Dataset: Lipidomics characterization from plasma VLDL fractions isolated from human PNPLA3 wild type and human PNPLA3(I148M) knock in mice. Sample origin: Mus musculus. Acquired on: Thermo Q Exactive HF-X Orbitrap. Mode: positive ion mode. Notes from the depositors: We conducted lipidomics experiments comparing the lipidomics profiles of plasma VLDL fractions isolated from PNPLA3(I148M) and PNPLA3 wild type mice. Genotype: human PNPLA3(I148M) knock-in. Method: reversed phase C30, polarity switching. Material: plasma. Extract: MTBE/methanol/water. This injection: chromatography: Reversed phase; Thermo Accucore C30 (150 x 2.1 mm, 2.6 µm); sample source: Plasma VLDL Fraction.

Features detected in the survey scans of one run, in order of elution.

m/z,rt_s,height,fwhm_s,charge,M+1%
211.1441,962,1.0e5,8,-,-
229.1913,962,1.0e5,9,-,-
266.2228,962,1.0e5,12,-,-
585.4772,962,1.0e5,4,-,-
341.1570,963,1.2e5,34,-,-
256.1907,963,1.1e5,17,-,-
578.6600,964,1.4e5,5,-,-
295.2493,964,1.3e5,61,-,-
227.2118,964,1.2e5,65,-,-
243.0195,964,1.0e5,8,-,-
208.1333,964,1.0e5,9,-,-
814.6327,965,1.3e5,8,-,-
494.4764,965,1.0e5,42,-,-
277.2022,966,1.5e5,15,-,-
668.6180,966,1.4e5,44,-,-
503.4939,967,1.1e5,5,-,-
287.1826,967,1.0e5,6,-,-
785.6541,967,1.7e5,11,-,-
476.3071,967,1.2e5,17,-,-
356.9094,967,1.1e5,42,-,-
790.5891,967,1.1e5,17,-,-
281.2336,967,1.1e5,25,-,-
202.1438,968,1.3e5,98,-,-
335.2191,968,1.0e5,24,-,-
885.2683,970,2.3e5,6,1,75
293.1722,970,1.5e5,270,-,-
242.1611,970,1.0e5,6,-,-
903.2792,971,1.4e5,4,-,-
270.1558,971,1.3e5,11,-,-
760.5802,971,1.1e5,5,-,-
859.2522,972,4.1e5,7,1,82
408.3323,972,1.4e5,113,-,-
294.2279,972,1.4e5,7,-,-
223.0700,972,1.3e5,10,-,-
272.9697,972,1.2e5,11,-,-
233.1536,972,1.2e5,20,-,-
601.4723,972,1.2e5,56,-,-
217.1196,972,1.1e5,6,-,-
629.5036,972,1.1e5,19,-,-
311.2078,972,9.8e4,10,-,-
665.5992,973,1.4e5,11,-,-
327.2017,973,1.0e5,21,-,-
747.5244,973,9.8e4,7,-,-
246.2428,974,1.4e5,40,-,-
578.5706,974,1.1e5,4,-,-
321.2036,975,1.2e5,11,-,-
585.4772,975,1.1e5,17,-,-
430.3644,975,9.7e4,11,-,-
279.1573,976,1.1e5,15,-,-
429.3190,977,1.5e5,71,-,-
240.1531,977,1.3e5,81,-,-
365.1924,978,1.1e5,16,-,-
409.3717,978,1.1e5,4,-,-
321.2400,978,9.9e4,11,-,-
381.3403,979,1.2e5,54,-,-
204.1344,979,9.9e4,11,-,-
814.6320,980,1.5e5,10,-,-
215.1755,980,1.3e5,41,-,-
329.1570,980,1.2e5,11,-,-
744.6738,980,1.1e5,15,-,-
267.1435,980,1.1e5,11,-,-
302.2337,980,1.1e5,37,-,-
328.2846,980,1.0e5,19,-,-
337.1379,980,1.0e5,11,-,-
413.3240,981,1.3e5,32,-,-
343.2457,981,1.0e5,8,-,-
494.4765,981,9.8e4,10,-,-
238.1662,981,9.8e4,19,-,-
407.3350,982,1.0e5,10,-,-
405.1257,982,1.0e5,15,-,-
212.1758,982,1.0e5,52,-,-
218.1080,982,1.0e5,14,-,-
712.6095,983,4.0e5,10,1,59
356.9094,983,1.2e5,13,-,-
275.2775,983,1.1e5,5,-,-
217.1198,983,9.8e4,13,-,-
278.1603,983,9.7e4,18,-,-
717.5640,984,3.4e5,10,1,39
799.6697,984,1.4e5,11,-,-
372.2803,984,1.3e5,24,-,-
987.8948,984,1.1e5,24,-,-
337.1604,984,1.1e5,7,-,-
333.2398,985,1.4e5,77,-,-
293.2087,985,1.3e5,210,-,-
235.1184,985,1.2e5,11,-,-
201.1235,985,1.0e5,4,-,-
360.3237,985,1.0e5,20,-,-
211.1442,986,1.0e5,4,-,-
1000.9026,987,1.2e5,33,-,-
279.1576,987,1.1e5,18,-,-
506.4726,988,3.8e5,13,1,39
606.5099,988,2.7e5,6,-,-
534.5444,988,1.1e5,18,-,-
321.2037,988,1.0e5,10,-,-
225.1961,988,9.6e4,9,-,-
369.3515,989,2.8e5,7,-,-
588.5565,989,2.7e5,10,1,40
263.1494,989,1.1e5,28,-,-
229.1913,989,1.1e5,11,-,-
223.0700,989,1.1e5,11,-,-
341.1570,989,1.1e5,28,-,-
257.1141,989,1.1e5,10,-,-
409.1982,989,1.0e5,6,-,-
593.5119,990,1.5e5,8,-,-
241.0696,990,1.5e5,209,-,-
242.0348,990,1.4e5,84,-,-
496.3851,990,1.3e5,119,-,-
390.2980,990,1.2e5,7,-,-
245.1608,990,1.1e5,12,-,-
339.2140,992,1.4e5,42,-,-
335.2191,992,1.3e5,26,-,-
228.1169,993,1.2e5,70,-,-
760.5795,993,9.8e4,14,-,-
476.3068,994,1.2e5,27,-,-
362.9264,994,1.1e5,11,-,-
264.1811,994,1.0e5,13,-,-
667.6631,994,1.0e5,11,-,-
309.1672,995,1.2e5,20,-,-
287.1828,995,1.1e5,17,-,-
233.1536,995,1.0e5,13,-,-
430.3644,995,1.0e5,13,-,-
281.1722,996,1.3e5,27,-,-
437.1935,996,1.2e5,20,-,-
246.1203,996,1.1e5,17,-,-
267.1930,996,1.1e5,18,-,-
648.5720,997,3.7e5,8,1,48
210.0985,997,1.2e5,14,-,-
747.5238,997,9.6e4,8,-,-
282.1175,998,1.0e5,11,-,-
736.6403,998,1.0e5,6,-,-
266.1383,998,1.0e5,6,-,-
282.1922,998,9.8e4,9,-,-
340.3323,999,1.3e5,20,-,-
251.1254,999,1.3e5,39,-,-
240.1532,1000,1.2e5,23,-,-
505.5096,1001,4.3e5,175,1,43
257.1722,1001,1.7e5,400,-,-
610.5199,1001,1.5e5,10,-,-
295.1514,1001,9.6e4,11,-,-
612.5564,1002,1.4e5,4,-,-
381.3404,1002,1.3e5,41,-,-
249.1462,1002,1.3e5,11,-,-
219.0859,1002,1.2e5,29,-,-
343.2457,1002,1.2e5,35,-,-
740.5791,1002,1.1e5,11,-,-
211.1440,1002,1.1e5,7,-,-
335.2554,1002,1.1e5,8,-,-
223.0700,1002,1.1e5,13,-,-
229.1913,1002,9.8e4,4,-,-
638.5723,1003,2.8e5,6,1,46
790.6515,1003,1.7e5,9,-,-
643.5279,1004,1.5e5,4,-,-
588.5566,1004,1.3e5,10,-,-
218.1081,1004,1.3e5,19,-,-
228.1457,1004,1.2e5,75,-,-
265.1325,1004,1.0e5,18,-,-
494.4766,1004,1.2e5,8,-,-
305.1573,1004,1.1e5,6,-,-
242.1612,1004,1.0e5,5,-,-
320.2560,1004,1.0e5,6,-,-
233.1537,1004,9.9e4,9,-,-
764.6405,1005,3.9e5,11,1,50
769.5954,1005,3.0e5,12,1,55
795.6117,1005,2.3e5,9,1,45
408.3322,1005,1.4e5,42,-,-
723.5146,1005,1.3e5,32,-,-
245.1363,1007,1.0e5,9,-,-
229.1047,1008,1.3e5,153,-,-
286.2377,1008,1.0e5,10,-,-
339.2507,1008,1.0e5,11,-,-
489.4783,1008,9.9e4,4,-,-
679.6352,1009,1.5e5,85,-,-
235.1916,1009,1.3e5,41,-,-
251.2230,1009,1.2e5,13,-,-
409.2550,1009,1.0e5,23,-,-
365.1924,1009,1.0e5,5,-,-
633.6299,1009,1.0e5,25,-,-
667.6631,1009,9.9e4,6,-,-
267.1931,1010,1.1e5,13,-,-
689.6442,1011,1.2e5,26,-,-
356.9094,1011,1.1e5,15,-,-
409.3719,1011,9.7e4,8,-,-
216.1457,1012,1.4e5,75,-,-
392.2880,1012,1.2e5,55,-,-
243.0194,1012,1.2e5,18,-,-
321.2036,1012,1.0e5,26,-,-
203.1504,1013,1.3e5,160,-,-
744.6726,1013,1.3e5,8,-,-
272.1857,1013,1.2e5,8,-,-
663.5804,1013,1.1e5,10,-,-
270.1559,1013,1.1e5,20,-,-
281.1597,1014,1.3e5,50,-,-
726.6114,1014,1.3e5,18,-,-
302.2336,1014,1.2e5,21,-,-
211.0927,1015,2.0e5,286,-,-
246.1204,1015,1.2e5,21,-,-
406.2932,1015,1.2e5,12,-,-
265.1773,1015,1.1e5,27,-,-
204.1240,1015,1.0e5,6,-,-
1071.9403,1016,1.3e5,29,-,-
409.2550,1016,1.1e5,11,-,-
224.1588,1016,1.1e5,7,-,-
353.1933,1016,9.8e4,12,-,-
335.2554,1016,9.6e4,6,-,-
256.0869,1017,1.5e5,179,-,-
791.6955,1017,1.5e5,5,-,-
564.5365,1017,1.4e5,26,-,-
266.2227,1017,1.0e5,8,-,-
278.1603,1018,1.3e5,15,-,-
430.3645,1018,1.2e5,18,-,-
293.1970,1018,1.0e5,16,-,-
329.1571,1018,9.6e4,15,-,-
277.2021,1018,1.5e5,48,-,-
390.2980,1018,1.3e5,18,-,-
933.2707,1019,3.2e5,5,1,88
959.2868,1019,2.4e5,5,1,88
457.2773,1019,2.2e5,344,-,-
977.2982,1019,1.6e5,4,1,80
414.2698,1019,1.3e5,39,-,-
263.1866,1019,1.3e5,28,-,-
585.4774,1019,1.2e5,30,-,-
201.1235,1019,1.1e5,26,-,-
254.1610,1020,1.6e5,237,-,-
337.1604,1020,1.2e5,14,-,-
364.3054,1020,1.1e5,18,-,-
987.8943,1020,9.8e4,7,-,-
257.1360,1021,1.7e5,313,-,-
665.5993,1021,1.6e5,43,-,-
222.1348,1021,1.4e5,55,-,-
313.2350,1021,1.2e5,9,-,-
489.4781,1021,1.1e5,6,-,-
271.1765,1021,1.1e5,5,-,-
496.3850,1023,1.3e5,74,-,-
770.6902,1023,1.2e5,10,-,-
211.1692,1023,1.0e5,13,-,-
202.1438,1024,1.4e5,161,-,-
218.1081,1024,1.0e5,5,-,-
577.5681,1025,2.9e5,179,-,-
553.4814,1025,1.7e5,12,-,-
281.1722,1025,1.4e5,39,-,-
378.3212,1025,1.3e5,24,-,-
261.2424,1025,1.3e5,4,-,-
265.0035,1026,1.6e5,349,-,-
753.6138,1026,1.2e5,10,-,-
261.1962,1026,1.0e5,15,-,-
546.2857,1026,1.7e5,167,-,-
339.2140,1026,1.3e5,38,-,-
414.2699,1026,1.2e5,6,-,-
207.1493,1026,1.2e5,45,-,-
222.1713,1026,1.1e5,6,-,-
552.4780,1027,4.8e5,11,-,-
729.6882,1027,2.7e5,7,1,70
381.1495,1027,1.6e5,79,-,-
727.6825,1027,1.5e5,5,-,-
703.5402,1027,1.4e5,57,-,-
209.1649,1027,1.4e5,23,-,-
737.7250,1027,1.2e5,5,-,-
748.5212,1027,1.2e5,17,-,-
272.9697,1027,1.2e5,36,-,-
432.2385,1027,9.9e4,7,-,-
939.8499,1028,3.5e5,8,1,71
754.6955,1028,1.6e5,6,-,-
224.8470,1028,1.2e5,41,-,-
558.4887,1029,4.4e5,11,1,50
961.8317,1029,2.9e5,9,1,70
356.9093,1030,1.1e5,9,-,-
215.1254,1031,4.4e5,452,-,-
549.4846,1031,2.0e5,10,-,-
266.1476,1031,1.5e5,55,-,-
413.3238,1031,1.2e5,24,-,-
1000.9021,1031,1.1e5,20,-,-
364.3055,1032,1.1e5,13,-,-
266.1383,1032,1.0e5,8,-,-
229.1048,1033,1.2e5,10,-,-
283.1875,1033,1.6e5,288,-,-
341.2300,1033,1.1e5,38,-,-
271.1764,1033,1.1e5,5,-,-
277.2021,1033,1.0e5,8,-,-
353.2297,1033,9.9e4,14,-,-
278.2690,1033,9.8e4,7,-,-
790.5896,1034,1.1e5,11,-,-
732.5473,1035,1.3e5,27,-,-
723.5162,1035,1.1e5,29,-,-
295.1512,1035,1.1e5,6,-,-
204.1241,1036,1.1e5,10,-,-
328.2847,1036,9.7e4,7,-,-
487.3609,1036,9.6e4,9,-,-
557.4459,1038,1.2e5,41,-,-
261.2424,1038,1.1e5,11,-,-
353.1933,1038,9.6e4,7,-,-
409.1983,1039,1.2e5,31,-,-
987.8948,1039,1.2e5,7,-,-
307.1878,1039,1.1e5,16,-,-
726.6118,1040,1.2e5,9,-,-
343.2457,1040,1.2e5,17,-,-
248.1869,1040,1.0e5,7,-,-
601.4727,1040,9.6e4,7,-,-
381.3403,1041,1.5e5,16,-,-
251.2230,1041,1.3e5,17,-,-
207.1493,1041,1.2e5,43,-,-
225.2074,1041,1.1e5,5,-,-
407.3350,1041,1.0e5,26,-,-
215.1390,1041,9.6e4,7,-,-
353.2297,1042,1.2e5,14,-,-
341.1570,1042,1.1e5,11,-,-
619.5966,1042,1.1e5,7,-,-
372.2802,1043,1.8e5,88,-,-
513.4198,1043,1.4e5,15,-,-
341.2298,1043,1.3e5,13,-,-
589.6037,1043,9.8e4,10,-,-
456.4201,1044,1.7e5,9,-,-
333.2396,1044,1.6e5,31,-,-
263.1865,1044,1.4e5,7,-,-
277.2020,1044,1.3e5,26,-,-
217.1197,1044,1.3e5,15,-,-
430.3644,1044,1.2e5,29,-,-
203.1504,1045,1.4e5,56,-,-
744.6735,1045,1.3e5,36,-,-
240.1900,1045,1.3e5,60,-,-
390.2980,1045,1.1e5,19,-,-
1071.9398,1045,1.1e5,22,-,-
272.1855,1046,1.2e5,5,-,-
286.2377,1046,1.1e5,8,-,-
319.2241,1046,9.9e4,11,-,-
282.1175,1047,1.1e5,23,-,-
263.1491,1047,1.1e5,7,-,-
748.5214,1048,1.4e5,37,-,-
238.1661,1048,1.1e5,12,-,-
248.1868,1048,1.1e5,9,-,-
759.6739,1048,1.1e5,14,-,-
279.1574,1049,1.3e5,36,-,-
365.1924,1049,1.2e5,20,-,-
341.1116,1049,1.1e5,11,-,-
241.2023,1050,3.4e5,351,-,-
615.5808,1050,3.1e5,6,1,40
340.3323,1050,1.3e5,22,-,-
281.1597,1050,1.2e5,30,-,-
790.5897,1050,1.2e5,14,-,-
251.1253,1050,1.1e5,41,-,-
360.3236,1050,1.1e5,27,-,-
245.1362,1050,1.1e5,8,-,-
593.5983,1051,3.7e5,6,1,45
212.1758,1051,1.1e5,25,-,-
726.6114,1052,1.4e5,6,-,-
321.2643,1052,1.3e5,69,-,-
204.1238,1052,1.3e5,5,-,-
215.1755,1052,1.3e5,62,-,-
251.2230,1052,1.3e5,12,-,-
211.1441,1052,1.1e5,18,-,-
767.6593,1053,2.2e5,11,-,-
432.2383,1053,1.3e5,9,-,-
337.1378,1053,1.1e5,5,-,-
706.5944,1053,1.0e5,8,-,-
294.2278,1054,1.3e5,21,-,-
229.1912,1054,1.1e5,4,-,-
751.6329,1054,1.1e5,13,-,-
797.6276,1055,1.4e5,6,-,-
792.6722,1055,1.3e5,9,-,-
373.1833,1055,1.2e5,19,-,-
266.1384,1055,1.1e5,8,-,-
223.0699,1055,1.0e5,14,-,-
766.6561,1056,4.1e5,12,-,-
771.6117,1056,3.5e5,11,1,57
240.1899,1056,1.5e5,13,-,-
668.6183,1056,1.2e5,14,-,-
335.9781,1056,9.7e4,13,-,-
1033.3055,1057,2.0e5,5,1,66
578.5707,1057,1.3e5,71,-,-
228.1456,1057,1.3e5,42,-,-
1009.2888,1057,1.5e5,4,-,-
747.5234,1058,1.2e5,10,-,-
263.1866,1059,1.4e5,5,-,-
311.1447,1059,1.4e5,127,-,-
229.1047,1059,1.3e5,52,-,-
337.1605,1059,1.1e5,35,-,-
216.1456,1059,1.0e5,6,-,-
956.8759,1060,2.3e5,6,-,-
497.4246,1060,1.3e5,51,-,-
413.3237,1060,1.0e5,4,-,-
272.1856,1062,1.3e5,15,-,-
341.2299,1062,1.0e5,11,-,-
274.2015,1063,1.5e5,37,-,-
228.1170,1063,1.2e5,13,-,-
211.1440,1063,1.2e5,6,-,-
255.1450,1064,1.4e5,203,-,-
378.3210,1065,1.5e5,18,-,-
264.1811,1065,1.2e5,5,-,-
740.5791,1065,1.2e5,7,-,-
208.0394,1065,1.2e5,30,-,-
381.3404,1065,1.2e5,8,-,-
723.5152,1065,1.0e5,4,-,-
965.8659,1066,1.5e5,6,-,-
476.3068,1066,1.4e5,8,-,-
267.1929,1066,1.3e5,44,-,-
676.6034,1066,3.5e5,7,1,55
506.5130,1066,1.2e5,12,-,-
665.5998,1067,1.7e5,138,-,-
606.6021,1067,1.3e5,9,-,-
278.1602,1067,1.3e5,43,-,-
360.3237,1067,1.3e5,16,-,-
